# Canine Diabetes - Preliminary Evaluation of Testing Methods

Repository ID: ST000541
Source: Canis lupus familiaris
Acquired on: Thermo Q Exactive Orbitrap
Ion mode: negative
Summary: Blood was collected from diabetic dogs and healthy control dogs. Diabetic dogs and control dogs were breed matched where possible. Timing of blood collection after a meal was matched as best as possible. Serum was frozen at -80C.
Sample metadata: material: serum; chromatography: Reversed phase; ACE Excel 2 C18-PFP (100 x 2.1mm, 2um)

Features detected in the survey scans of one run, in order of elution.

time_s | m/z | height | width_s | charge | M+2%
652 | 376.0696 | 1.2e5 | 4 | - | -
652 | 229.1444 | 1.1e5 | 4 | - | -
652 | 428.0848 | 1.1e5 | 4 | - | -
652 | 265.1076 | 7.5e4 | 3 | - | -
652 | 229.0619 | 6.8e4 | 3 | - | -
652 | 314.1837 | 6.7e4 | 3 | 1 | -
652 | 350.0690 | 5.1e4 | 4 | - | -
652 | 434.1013 | 4.9e4 | 3 | - | -
653 | 130.0411 | 1.2e5 | 34 | - | -
653 | 397.1666 | 8.3e4 | 10 | 1 | -
653 | 356.0861 | 6.4e4 | 4 | - | -
653 | 133.0520 | 6.2e4 | 13 | - | -
653 | 132.0568 | 6.1e4 | 16 | - | -
653 | 157.0518 | 4.8e4 | 27 | - | -
653 | 431.2285 | 4.1e4 | 3 | - | -
653 | 170.9856 | 3.3e4 | 5 | - | -
654 | 257.1757 | 4.7e4 | 3 | - | -
654 | 263.0017 | 4.2e4 | 4 | - | -
655 | 187.1339 | 1.5e5 | 4 | - | -
655 | 369.1553 | 1.3e5 | 4 | 1 | -
655 | 165.0555 | 4.9e4 | 6 | - | -
655 | 289.1056 | 4.0e5 | 3 | - | -
655 | 309.1707 | 8.5e4 | 3 | - | -
655 | 351.0759 | 5.3e4 | 3 | - | -
656 | 365.2100 | 1.5e5 | 4 | - | -
656 | 465.2080 | 4.8e4 | 3 | - | -
656 | 265.1073 | 3.1e4 | 3 | - | -
657 | 397.2206 | 3.4e5 | 4 | 1 | -
657 | 341.1426 | 5.6e4 | 5 | - | -
657 | 271.1916 | 3.3e4 | 5 | - | -
658 | 203.1289 | 3.9e4 | 3 | - | -
658 | 301.1656 | 3.9e4 | 3 | - | -
659 | 229.1444 | 3.2e5 | 3 | - | -
659 | 251.1270 | 3.9e4 | 3 | - | -
660 | 557.3289 | 3.0e5 | 7 | 1 | -
660 | 119.9470 | 1.2e5 | 32 | - | -
660 | 624.3132 | 8.2e4 | 7 | - | -
660 | 546.2966 | 7.4e4 | 7 | - | -
661 | 248.9603 | 1.6e5 | 83 | - | -
661 | 197.9632 | 8.3e4 | 31 | - | -
661 | 431.2285 | 3.1e4 | 5 | - | -
662 | 183.0046 | 1.2e5 | 4 | - | -
662 | 241.1445 | 9.5e4 | 4 | - | -
662 | 92.9276 | 5.5e4 | 82 | - | -
662 | 238.9317 | 4.0e4 | 31 | - | -
662 | 257.1758 | 3.7e4 | 5 | - | -
662 | 88.9877 | 1.6e5 | 26 | - | -
664 | 397.2205 | 3.6e5 | 3 | 1 | -
664 | 449.2757 | 3.0e5 | 5 | 1 | -
664 | 365.2101 | 1.6e5 | 3 | - | -
664 | 439.2469 | 1.2e5 | 4 | 1 | 35
664 | 387.1917 | 5.6e4 | 3 | - | -
664 | 465.2081 | 5.4e4 | 3 | - | -
664 | 403.2701 | 5.3e4 | 4 | 1 | -
664 | 459.1916 | 4.9e4 | 3 | - | -
664 | 367.2067 | 4.2e4 | 3 | - | -
664 | 90.9801 | 3.1e4 | 61 | - | -
665 | 173.1182 | 4.8e4 | 12 | - | -
665 | 580.3263 | 4.2e4 | 5 | - | -
665 | 327.2175 | 3.1e4 | 9 | - | -
666 | 316.9478 | 5.2e4 | 32 | - | -
666 | 181.0876 | 3.3e4 | 4 | - | -
667 | 179.0713 | 1.4e5 | 4 | - | -
667 | 180.0795 | 9.7e4 | 4 | - | -
667 | 251.1288 | 6.8e4 | 4 | - | -
667 | 213.1496 | 4.9e4 | 5 | - | -
668 | 239.1289 | 6.4e4 | 4 | - | -
669 | 475.2678 | 3.8e5 | 3 | 1 | -
669 | 307.1300 | 2.1e5 | 3 | - | -
669 | 443.2571 | 1.9e5 | 3 | - | -
669 | 190.0510 | 1.0e5 | 3 | - | -
669 | 239.0596 | 2.2e5 | 4 | - | -
669 | 129.9758 | 1.9e5 | 32 | - | -
669 | 232.9854 | 6.8e4 | 4 | - | -
669 | 373.1685 | 6.4e4 | 6 | 1 | -
669 | 301.1660 | 3.5e4 | 5 | - | -
669 | 240.0597 | 3.2e4 | 3 | - | -
670 | 288.1452 | 3.5e5 | 4 | 1 | -
670 | 214.0721 | 1.6e5 | 4 | - | -
670 | 243.1600 | 4.3e4 | 4 | - | -
672 | 237.0745 | 1.0e5 | 4 | - | -
672 | 125.0973 | 8.5e4 | 4 | - | -
672 | 211.1340 | 6.2e4 | 4 | - | -
672 | 299.1862 | 4.3e4 | 5 | - | -
672 | 528.1448 | 4.2e4 | 7 | 1 | -
673 | 243.1024 | 2.0e5 | 3 | - | -
673 | 185.1183 | 1.3e5 | 8 | 1 | -
675 | 377.2002 | 7.8e4 | 13 | 1 | -
675 | 567.3180 | 7.3e4 | 4 | 1 | -
675 | 91.0296 | 3.3e4 | 26 | - | -
676 | 339.1811 | 6.3e4 | 3 | - | -
676 | 393.1671 | 4.3e4 | 3 | - | -
676 | 280.1685 | 4.3e4 | 16 | 1 | -
677 | 227.1288 | 3.7e5 | 3 | 1 | -
677 | 199.0975 | 6.1e4 | 5 | - | -
677 | 288.1452 | 3.0e5 | 3 | - | -
677 | 214.0721 | 2.1e5 | 3 | - | -
677 | 171.0664 | 1.4e5 | 3 | - | -
677 | 290.1973 | 1.3e5 | 14 | 1 | -
677 | 251.1287 | 9.8e4 | 3 | - | -
677 | 356.1328 | 5.8e4 | 3 | - | -
678 | 253.1445 | 1.4e5 | 3 | - | -
678 | 187.1339 | 1.3e5 | 4 | - | -
678 | 582.3411 | 5.5e4 | 4 | 1 | -
678 | 237.1132 | 3.6e4 | 3 | - | -
679 | 104.9537 | 1.7e5 | 83 | - | -
679 | 188.9515 | 7.6e4 | 5 | - | -
679 | 272.1866 | 3.6e4 | 14 | 1 | -
680 | 136.8946 | 5.2e4 | 32 | - | -
680 | 190.9478 | 4.8e4 | 5 | - | -
681 | 260.9161 | 5.0e4 | 50 | - | -
682 | 146.9660 | 1.2e5 | 31 | - | -
682 | 121.9442 | 4.2e4 | 82 | - | -
682 | 90.9332 | 3.7e4 | 26 | - | -
682 | 393.1955 | 3.2e4 | 6 | - | -
683 | 152.0354 | 5.0e4 | 8 | - | -
683 | 82.9536 | 4.5e4 | 32 | - | -
684 | 239.1290 | 3.6e4 | 3 | - | -
684 | 221.0821 | 3.4e5 | 3 | - | -
684 | 468.0855 | 4.7e4 | 3 | - | -
684 | 311.1858 | 4.4e4 | 3 | - | -
685 | 91.0547 | 4.4e5 | 3 | - | -
685 | 400.0986 | 3.7e5 | 4 | - | -
685 | 310.1294 | 2.2e5 | 3 | - | -
685 | 349.1021 | 1.7e5 | 4 | - | -
685 | 389.9961 | 1.2e5 | 3 | - | -
685 | 410.0534 | 1.0e5 | 3 | - | -
685 | 462.0695 | 9.6e4 | 4 | - | -
685 | 360.1112 | 9.4e4 | 3 | - | -
685 | 366.0495 | 9.1e4 | 2 | - | -
685 | 391.9931 | 7.0e4 | 3 | - | -
685 | 98.9954 | 4.2e4 | 4 | - | -
686 | 315.1808 | 2.2e5 | 3 | - | -
686 | 183.1028 | 4.5e4 | 4 | - | -
687 | 142.0660 | 4.4e5 | 3 | 1 | -
687 | 433.0928 | 3.9e5 | 4 | 1 | -
687 | 186.0562 | 3.7e5 | 3 | - | -
687 | 349.1400 | 3.2e5 | 3 | - | -
687 | 399.1223 | 1.7e5 | 2 | 1 | -
687 | 401.1109 | 1.4e5 | 2 | - | -
687 | 449.0652 | 1.1e5 | 3 | - | -
687 | 116.0502 | 5.5e4 | 3 | - | -
688 | 439.1096 | 2.7e5 | 3 | 1 | -
688 | 501.0808 | 9.3e4 | 3 | - | -
688 | 155.1077 | 4.3e4 | 3 | - | -
688 | 379.2160 | 5.9e4 | 7 | 1 | -
688 | 207.9311 | 3.9e4 | 109 | - | -
689 | 164.9272 | 2.6e5 | 67 | - | -
689 | 359.1897 | 5.4e4 | 8 | 1 | -
690 | 248.9802 | 3.7e5 | 4 | - | -
690 | 243.1600 | 3.2e5 | 4 | 1 | -
690 | 294.9856 | 1.6e5 | 4 | - | -
690 | 166.9243 | 8.3e4 | 67 | - | -
690 | 164.9570 | 6.4e4 | 89 | - | -
690 | 265.1427 | 4.0e4 | 3 | - | -
690 | 188.9332 | 3.8e4 | 99 | - | -
691 | 277.1443 | 3.9e5 | 4 | 1 | -
691 | 345.1319 | 1.9e5 | 4 | - | -
691 | 323.1500 | 1.9e5 | 4 | - | -
691 | 119.9470 | 1.4e5 | 63 | - | -
691 | 387.2865 | 9.9e4 | 4 | - | -
691 | 249.1130 | 5.6e4 | 3 | - | -
691 | 92.9278 | 5.5e4 | 90 | - | -
691 | 121.9441 | 4.9e4 | 63 | - | -
691 | 304.9139 | 4.5e4 | 38 | - | -
691 | 276.1366 | 3.0e4 | 4 | - | -
692 | 170.9442 | 6.1e4 | 88 | - | -
692 | 102.9488 | 5.8e4 | 99 | - | -
692 | 500.2783 | 5.4e4 | 10 | 1 | -
693 | 197.9631 | 9.2e4 | 63 | - | -
693 | 331.2491 | 8.2e4 | 4 | - | -
693 | 310.9309 | 7.5e4 | 66 | - | -
693 | 375.1942 | 7.1e4 | 11 | 1 | -
693 | 136.9097 | 4.0e4 | 99 | - | -
694 | 513.2451 | 7.8e4 | 3 | - | -
694 | 201.1496 | 6.8e4 | 4 | - | -
694 | 503.2168 | 4.1e4 | 3 | - | -
695 | 232.9146 | 4.9e4 | 55 | - | -
696 | 179.0713 | 7.0e4 | 4 | - | -
697 | 180.1030 | 3.5e5 | 3 | - | -
697 | 146.9660 | 1.4e5 | 63 | - | -
698 | 251.0925 | 6.9e4 | 3 | - | -
698 | 207.1026 | 6.4e4 | 3 | - | -
698 | 377.2002 | 5.6e4 | 7 | 1 | -
698 | 94.9247 | 3.4e4 | 85 | - | -
699 | 397.2206 | 2.8e5 | 5 | 1 | -
699 | 253.1445 | 1.5e5 | 3 | - | -
699 | 365.2099 | 1.1e5 | 5 | 1 | 34
699 | 465.2084 | 4.9e4 | 5 | - | -
699 | 387.1920 | 4.3e4 | 4 | - | -
699 | 459.1918 | 3.6e4 | 4 | - | -
700 | 255.1602 | 1.5e5 | 4 | 1 | -
701 | 195.9130 | 9.1e4 | 4 | - | -
701 | 197.9099 | 8.8e4 | 4 | - | -
702 | 584.3568 | 2.6e5 | 5 | 1 | 6
702 | 331.2494 | 9.5e4 | 5 | 1 | -
702 | 482.2948 | 7.8e4 | 5 | 1 | -
704 | 214.0874 | 4.8e4 | 4 | - | -
705 | 445.2960 | 2.1e5 | 4 | 1 | -
705 | 335.1864 | 9.5e4 | 4 | - | -
